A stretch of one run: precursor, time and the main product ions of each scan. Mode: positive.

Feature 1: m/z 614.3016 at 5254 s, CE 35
[
287.2542	85
311.3350	202
333.3324	69
336.8354	153
353.2998	71
365.1213	71
413.4469	71
468.1486	89
495.3572	73
506.3394	83
509.3442	77
512.6929	89
521.0799	76
525.8514	92
554.9543	129
555.6717	94
564.2783	82
565.0992	99
567.8681	173
568.6530	146
569.8375	142
572.1166	115
582.4544	76
584.7593	87
591.1180	219
595.5357	999
596.4419	682
597.2632	89
]

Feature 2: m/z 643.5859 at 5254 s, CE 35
[
241.1496	68
285.0159	66
287.1625	64
298.8773	90
324.2928	75
331.2852	72
399.3566	70
434.0347	137
483.4639	94
545.2199	89
550.9634	68
555.4994	171
565.0549	109
567.9174	109
583.4087	100
596.9274	172
597.8414	140
599.8263	73
607.1501	65
611.6064	99
612.5748	136
613.5523	109
614.8939	67
620.0250	80
624.9944	999
625.8261	219
626.7180	254
634.3709	160
]

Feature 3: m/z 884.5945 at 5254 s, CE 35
[
275.3335	48
277.1447	161
299.2416	48
353.6642	49
365.1348	53
382.3411	78
397.1627	55
433.1346	59
441.3073	58
515.4257	66
553.7617	52
567.8124	50
653.8803	59
659.5802	75
675.3655	69
755.4308	51
763.9017	92
779.6747	57
824.7029	162
838.2402	57
839.1276	60
843.6786	49
850.0082	68
856.7468	101
865.8550	53
867.2362	999
868.0543	67
869.7927	84
]

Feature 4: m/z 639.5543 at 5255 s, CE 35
[
203.1177	70
205.0371	47
217.2091	60
244.1661	46
316.0925	49
341.1948	57
369.1016	102
370.6725	62
371.2948	189
372.3434	139
381.0192	71
387.2662	335
388.4196	130
389.3506	999
390.4731	150
404.9713	56
406.7960	824
407.8580	88
497.4348	63
513.4784	42
568.3138	67
581.2556	78
595.5314	80
611.5847	199
612.7698	139
621.6003	851
622.5027	713
623.2825	166
]

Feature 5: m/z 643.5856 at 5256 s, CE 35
[
223.2434	71
235.1807	124
381.2424	86
503.1221	59
517.3092	77
521.4933	106
553.5145	94
559.2433	75
561.4827	83
567.4934	61
573.8985	132
580.8359	62
585.6255	96
589.6941	61
594.5578	67
597.4910	281
598.3611	74
599.6003	324
600.3635	78
607.2095	121
608.2872	69
615.7089	61
623.0430	71
624.4609	495
625.4526	999
626.6215	176
628.9192	110
634.8423	74
]

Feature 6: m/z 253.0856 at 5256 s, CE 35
[
94.9202	54
105.1305	57
123.1640	74
128.9985	62
136.9986	38
151.0217	999
152.0973	78
165.1912	45
167.0452	79
169.1267	49
175.1262	104
176.9430	42
179.1816	68
183.1510	42
185.0379	71
189.1759	48
193.1127	56
195.2290	72
197.1240	158
209.0692	78
211.1048	136
212.1017	97
217.1539	74
224.2348	46
225.1686	223
235.1658	528
237.0820	52
238.0968	125
]

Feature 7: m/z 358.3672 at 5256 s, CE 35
[
105.9675	30
202.2099	31
314.2947	56
340.3813	999
341.3989	75
]

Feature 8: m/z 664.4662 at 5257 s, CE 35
[
233.2160	30
277.3282	41
309.1309	35
320.9745	46
353.0402	40
397.6508	37
448.7536	44
507.9367	34
515.5438	30
535.4473	45
552.2635	50
563.7713	31
603.6028	37
604.7503	69
607.3936	68
608.3625	80
625.7307	32
628.1871	46
645.5311	40
646.6122	223
647.4752	999
]

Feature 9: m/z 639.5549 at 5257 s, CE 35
[
187.0517	76
205.2214	155
249.2103	79
312.9026	72
319.1330	45
335.4146	57
369.2506	161
371.2913	302
387.3458	300
388.1679	136
389.3190	999
390.4125	275
391.3401	82
406.8705	608
407.7199	184
463.4734	63
510.5832	44
554.4997	84
574.4393	61
583.9843	57
595.0948	81
595.8056	68
611.6064	280
612.6356	153
613.2914	44
621.6893	739
622.5102	859
623.3597	221
]

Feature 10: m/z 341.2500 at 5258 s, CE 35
[
120.9897	46
135.0901	46
247.2477	73
299.3006	43
305.3773	40
323.2379	999
]

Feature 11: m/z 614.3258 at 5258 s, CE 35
[
221.0670	114
308.3077	64
309.1951	111
315.0983	73
327.4000	140
367.4019	70
369.2784	78
415.3068	86
481.4531	118
497.5745	81
510.7186	121
525.2026	158
535.5992	88
553.5095	94
555.1391	118
564.4486	67
567.7825	301
568.4719	212
569.3759	68
572.2775	96
577.0759	68
578.6257	173
581.7657	89
582.7958	191
595.5887	999
596.4314	477
597.3808	449
604.3315	133
]

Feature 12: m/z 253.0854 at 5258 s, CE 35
[
108.9829	56
129.0172	123
133.0448	42
135.1344	37
147.1188	35
151.0650	999
152.1050	82
164.9799	46
167.1658	36
174.9516	56
177.0206	71
179.1374	84
183.0956	50
193.1511	74
195.0031	76
197.1223	148
198.1875	36
210.1955	37
211.2041	198
211.8990	57
217.0220	122
225.1758	280
226.0979	92
235.1107	719
237.1187	38
238.1356	136
239.3005	59
251.2242	42
]

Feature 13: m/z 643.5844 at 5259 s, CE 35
[
314.1877	86
335.2747	395
336.6547	112
372.1214	73
373.2122	71
391.2274	80
395.4095	92
398.4045	106
414.4687	83
425.4887	95
447.2880	123
455.3994	71
470.2565	67
477.3669	66
516.5941	81
528.9957	76
541.3063	74
569.3427	221
571.1502	78
581.2952	113
583.3928	187
584.3326	90
597.3080	85
607.1964	245
612.5640	80
624.8447	288
625.5482	999
626.6223	98
]

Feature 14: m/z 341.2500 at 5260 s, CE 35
[
121.0826	38
135.1259	39
247.2427	77
299.2608	46
305.2803	39
323.2902	999
]

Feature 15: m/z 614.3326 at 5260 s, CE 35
[
239.1940	110
246.2435	188
331.2069	116
332.8460	82
349.1709	90
351.3309	154
380.9703	92
403.7333	86
425.4730	114
426.3066	100
438.3600	78
511.6694	164
512.4998	152
519.3047	164
525.9155	150
542.6255	90
553.8358	220
555.1788	197
567.5193	303
570.8036	104
572.6822	111
581.9022	351
583.6188	84
586.4206	89
590.6503	256
595.3854	881
596.4786	999
603.8978	85
]

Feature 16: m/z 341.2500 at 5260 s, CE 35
[
301.2046	31
307.3141	66
324.3375	552
325.2797	999
]

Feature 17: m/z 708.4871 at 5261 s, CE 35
[
220.8894	34
277.2596	92
279.1335	83
303.1029	46
308.9802	45
321.0774	99
455.1666	32
477.3834	44
508.4426	50
579.5181	53
591.3945	70
603.3874	141
606.0244	40
608.5750	31
647.3177	92
651.4808	41
663.6245	37
672.8926	69
689.4982	45
690.6978	234
691.4782	999
697.1845	44
699.9764	39
]

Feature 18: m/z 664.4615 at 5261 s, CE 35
[
277.2288	78
303.1613	37
320.9672	35
365.0621	31
535.3141	43
607.3680	34
608.3919	38
618.2823	30
640.8459	31
645.8069	139
646.6505	202
647.4007	999
]

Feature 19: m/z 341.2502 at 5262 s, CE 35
[
121.0913	42
135.0787	50
247.2052	62
299.2209	38
305.2267	44
323.3340	999
]

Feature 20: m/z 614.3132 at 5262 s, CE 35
[
182.0020	108
219.8639	114
333.3411	123
350.3312	86
411.1092	160
441.5071	98
486.0226	85
513.3499	93
533.3225	131
539.6727	103
550.3943	171
551.3304	145
552.2206	152
553.4830	195
555.5947	104
556.2435	102
567.5849	739
568.7265	417
571.0298	88
572.9742	146
577.3981	404
579.6188	92
581.5080	242
592.4013	89
595.5638	849
596.4008	999
597.3438	337
604.7242	88
]

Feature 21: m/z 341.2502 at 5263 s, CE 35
[
109.0404	40
249.2358	30
301.2875	44
307.3120	55
324.3378	507
325.2761	999
]

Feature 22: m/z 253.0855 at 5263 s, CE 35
[
129.0008	69
136.9450	40
151.0620	999
151.9308	87
155.0795	37
167.0600	47
168.9808	40
175.1056	48
177.0861	55
179.1334	91
181.0784	46
182.1738	30
193.2344	32
195.1732	111
197.1654	61
207.1475	85
209.1525	34
210.0092	40
211.1367	77
211.8920	77
217.2271	91
225.1365	143
232.0774	38
235.1140	581
238.1198	161
]

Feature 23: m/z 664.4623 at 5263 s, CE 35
[
220.9627	31
235.2041	54
321.0941	55
495.5464	32
535.3253	119
559.3572	66
565.3738	39
603.4678	62
607.7424	40
608.5657	52
619.0555	36
645.6167	60
646.9262	410
647.5512	999
]

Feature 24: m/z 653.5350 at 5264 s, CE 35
[
323.3833	67
387.1475	33
401.2128	31
635.5358	999
]

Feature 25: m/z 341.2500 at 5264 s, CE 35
[
109.0293	35
123.0108	34
249.2379	39
301.3377	46
306.3574	32
307.3414	61
323.6682	60
325.2983	999
]

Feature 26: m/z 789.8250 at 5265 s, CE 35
[
338.9753	231
353.3641	296
379.1479	221
410.9616	247
456.4151	223
468.0040	324
475.6656	209
477.4458	285
507.5447	280
536.3376	375
537.6329	333
611.4642	193
659.7703	241
660.7645	171
669.7544	213
694.0093	288
711.6765	224
734.6354	231
739.4646	422
742.9406	370
744.0344	662
744.7374	193
745.5970	393
753.3621	409
766.1558	327
771.5862	663
772.4017	999
774.5170	216
]

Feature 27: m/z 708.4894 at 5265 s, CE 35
[
321.2664	64
497.0929	46
579.4188	81
661.8968	69
662.6387	43
663.4783	35
673.3815	69
675.7980	41
689.6288	59
691.2879	999
]

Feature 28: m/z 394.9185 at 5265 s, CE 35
[
122.9979	40
144.9944	43
158.9960	43
255.1809	58
263.1449	51
295.2114	55
297.2074	87
301.2782	37
302.3081	151
303.3779	42
304.2941	182
305.3300	38
320.0460	58
321.2510	38
333.8769	62
335.3170	66
337.3384	69
338.7632	66
341.2978	118
348.2946	971
349.3465	260
353.7580	101
359.2598	169
366.1446	54
367.3983	38
376.3286	418
377.3102	999
378.3644	47
]

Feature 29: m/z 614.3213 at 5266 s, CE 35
[
176.0901	72
267.0323	108
348.9103	66
360.0161	53
361.2619	97
389.3712	60
417.3297	174
421.3784	57
426.1870	75
447.5124	95
469.2195	72
493.1731	55
507.2234	139
511.2681	62
521.3252	89
551.1065	63
560.5524	85
567.5988	340
568.4969	329
572.5264	57
574.5895	80
577.6911	239
579.0247	136
586.0041	78
591.3495	244
595.5651	837
596.4921	999
597.4199	196
]

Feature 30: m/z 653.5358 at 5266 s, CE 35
[
247.1620	34
309.3307	30
403.2923	48
443.4725	34
634.7773	97
635.5848	999
]

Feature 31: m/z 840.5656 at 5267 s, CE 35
[
257.3035	38
262.8706	46
277.3137	76
278.8219	37
317.2833	42
321.2401	142
335.2415	44
436.3575	34
479.4440	68
510.5530	41
527.8694	88
529.2419	39
559.2878	46
587.4789	63
647.6411	37
711.2462	61
758.2245	114
762.0513	81
765.0416	41
779.3543	124
795.4296	44
802.4458	43
803.9905	58
805.7584	111
809.2516	46
819.6805	68
821.9362	227
823.3979	999
]

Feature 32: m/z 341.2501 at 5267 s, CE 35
[
121.0690	47
135.1342	46
143.0460	35
157.0774	33
169.0463	36
173.0831	36
247.2108	52
248.2021	36
300.3211	34
305.3693	53
314.3860	183
323.2706	999
324.3026	878
]

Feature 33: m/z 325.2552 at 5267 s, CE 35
[
95.0484	33
116.9495	32
135.0939	37
142.9495	31
157.0580	50
171.0734	41
183.0029	41
185.1564	51
211.9546	30
213.0559	51
267.2630	37
268.1861	271
269.1945	999
279.2708	45
289.2082	39
307.3228	475
]

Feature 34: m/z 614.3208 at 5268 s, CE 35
[
263.0423	114
281.1726	212
332.1343	157
339.3981	139
351.6530	155
355.3694	99
369.2825	198
395.2002	149
397.1659	97
418.7991	111
441.4005	112
479.2822	132
483.5418	171
509.4851	161
510.5398	201
514.4529	107
521.1979	114
525.2978	145
539.6896	172
553.5385	139
555.5942	203
567.6388	447
569.0279	121
578.8878	102
581.6232	170
595.5999	999
596.4680	643
597.3625	618
]

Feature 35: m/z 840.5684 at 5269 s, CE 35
[
277.2148	105
321.3860	45
364.6611	41
411.3711	74
455.0095	54
489.5106	43
584.3882	31
779.5078	76
804.9188	41
822.1935	149
823.4420	999
]

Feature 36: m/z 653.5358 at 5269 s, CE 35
[
323.3276	37
389.4424	50
403.2734	57
634.9899	208
635.6360	999
]

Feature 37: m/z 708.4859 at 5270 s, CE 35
[
277.2505	53
309.3018	38
421.2521	58
478.2864	32
535.5069	31
539.3361	40
559.5018	33
579.3483	68
645.2349	43
647.2513	69
649.1585	34
650.4667	36
663.3934	47
669.6264	45
672.9446	42
679.6708	33
689.5446	94
691.3708	999
698.9395	69
]

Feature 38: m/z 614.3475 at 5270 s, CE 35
[
243.1980	121
325.3256	118
331.1152	229
355.3174	215
362.4077	121
371.2814	218
429.3878	137
443.2601	115
451.8226	115
481.2831	115
514.3428	282
515.1933	160
524.6747	117
543.2717	153
546.4913	201
551.1680	189
553.6140	135
554.9045	301
567.4390	436
568.3494	268
569.4855	323
573.3062	118
578.6076	459
579.5318	131
581.5858	179
595.7936	764
596.6379	999
597.4706	328
]

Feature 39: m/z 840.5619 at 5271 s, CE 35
[
265.1030	32
277.2865	104
299.2388	32
309.1221	37
321.1592	57
340.9937	32
353.3737	49
397.0184	111
453.1058	32
566.4184	31
585.1371	39
626.0193	42
658.4556	30
681.0583	52
718.6098	33
735.1063	30
761.2352	31
765.9172	34
773.7426	41
779.5345	68
780.5416	84
783.5822	46
794.3752	165
796.3318	64
804.2743	50
821.7132	182
822.7095	120
823.4263	999
]

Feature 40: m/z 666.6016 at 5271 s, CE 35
[
279.1016	69
322.8404	148
419.3452	75
437.3780	104
452.8425	63
461.3464	61
465.3187	114
515.1817	68
534.4468	82
535.2593	126
550.9842	86
557.4565	63
561.8064	67
568.3177	109
596.8627	91
598.9195	67
602.5706	121
605.5693	167
606.9518	152
608.5302	234
612.8557	89
620.5864	133
623.8713	116
630.6015	100
646.9841	59
648.3741	962
649.3698	999
657.1391	86
]

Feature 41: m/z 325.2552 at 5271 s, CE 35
[
109.0583	63
135.0489	34
143.0549	42
157.1288	81
171.1357	52
185.0961	31
213.1699	47
268.2129	331
269.2342	999
279.3361	41
283.3235	43
289.3066	47
307.2303	559
]

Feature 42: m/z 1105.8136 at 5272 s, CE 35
[
447.5018	221
491.5471	365
563.5583	179
621.7373	930
624.1099	551
677.7125	679
681.5623	354
748.7559	205
779.8240	247
795.7856	279
856.0688	921
906.0361	174
914.1041	707
932.1205	559
932.7760	770
934.4524	663
1033.4615	209
1044.5471	174
1050.3179	474
1059.7996	277
1060.8252	330
1074.3364	321
1075.5137	605
1076.9525	561
1083.6312	260
1085.6842	348
1087.0699	999
1088.5514	306
]

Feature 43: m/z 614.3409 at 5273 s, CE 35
[
197.1281	114
235.2448	148
254.9983	115
366.2875	166
396.0608	141
409.0107	287
415.2404	192
425.4012	213
441.6516	157
445.3765	110
522.9704	197
529.9242	156
543.2803	179
546.4242	110
553.4105	229
567.6921	356
568.5910	335
569.7407	278
570.7700	128
577.8770	325
578.7088	291
581.5627	227
583.6759	125
588.9241	125
595.5280	999
596.4209	676
597.3989	531
604.8357	126
]

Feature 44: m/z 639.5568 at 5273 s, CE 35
[
187.0456	67
189.0461	50
205.0347	43
233.1848	37
249.1422	54
251.1543	42
313.0291	101
341.3675	37
342.1472	35
369.3971	65
371.3758	45
387.2558	222
388.8253	166
389.4434	466
405.3124	41
406.7483	302
407.4774	76
513.3709	76
521.4274	38
581.0239	37
594.5264	70
611.4750	162
616.2738	53
620.7531	159
621.4808	999
622.3367	168
623.4933	42
630.3505	56
]

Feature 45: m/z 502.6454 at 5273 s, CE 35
[
234.2335	110
312.2617	95
377.6846	73
380.3880	83
384.2845	125
388.6616	79
397.4419	80
407.4684	68
411.0569	86
415.4431	91
422.0968	132
427.2835	73
428.4013	72
445.5367	123
456.1639	203
461.3976	72
466.2323	76
466.9566	103
467.8281	78
470.7352	212
473.5140	80
479.3448	279
481.4897	122
484.5920	777
485.4449	999
487.4429	77
492.9828	69
494.3740	102
]

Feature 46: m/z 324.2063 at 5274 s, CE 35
[
268.1519	999
]

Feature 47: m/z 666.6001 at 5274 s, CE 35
[
278.3130	88
296.3269	150
309.2735	78
312.3161	58
367.7183	53
395.3743	55
399.1393	53
465.2056	147
472.7445	103
479.1277	128
488.8533	66
505.9742	74
526.2247	250
536.4495	88
558.9764	69
562.9208	63
586.3186	108
605.4257	90
606.6636	107
608.6271	195
613.5150	65
621.1901	68
623.3212	66
625.0544	55
629.6738	106
630.7838	61
648.2910	908
649.4060	999
]

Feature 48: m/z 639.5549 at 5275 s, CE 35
[
200.9443	55
204.9771	42
243.1006	44
289.1733	76
291.3492	42
313.1677	83
326.9907	40
369.3396	96
371.2051	289
387.2506	191
388.2139	73
389.2052	479
389.9679	54
406.4702	231
407.1018	270
419.4794	66
445.5195	40
579.5212	72
581.3317	41
593.1102	65
598.0911	41
601.0344	55
603.3599	149
611.4736	271
616.3511	51
620.8420	140
621.5146	999
622.4855	172
]

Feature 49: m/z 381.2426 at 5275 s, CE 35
[
362.3160	50
363.2885	999
]

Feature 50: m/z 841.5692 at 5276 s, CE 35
[
277.3408	133
305.3652	57
309.2230	40
320.7667	70
353.2185	35
411.0532	47
441.3872	33
543.3538	33
627.8973	37
652.6569	31
699.3986	52
778.7678	40
823.4323	999
824.3491	502
829.6984	33
]

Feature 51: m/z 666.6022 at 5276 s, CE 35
[
225.1245	107
277.1966	66
279.2828	76
322.9499	69
365.0906	86
427.4327	66
450.4853	85
451.3163	97
454.5049	137
474.6827	73
515.7824	76
521.6759	80
526.0304	115
536.0742	106
543.3240	67
566.3026	95
578.2678	84
610.6615	233
616.7490	93
620.3915	71
621.1466	81
622.8100	68
625.3232	84
630.0598	320
648.0648	206
648.7213	999
649.4938	657
652.5219	245
]

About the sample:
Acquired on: LTQ-FT (Thermo Fisher Scientific)
Run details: blank injection
Dataset: LC-MS analysis of parsley
Accession: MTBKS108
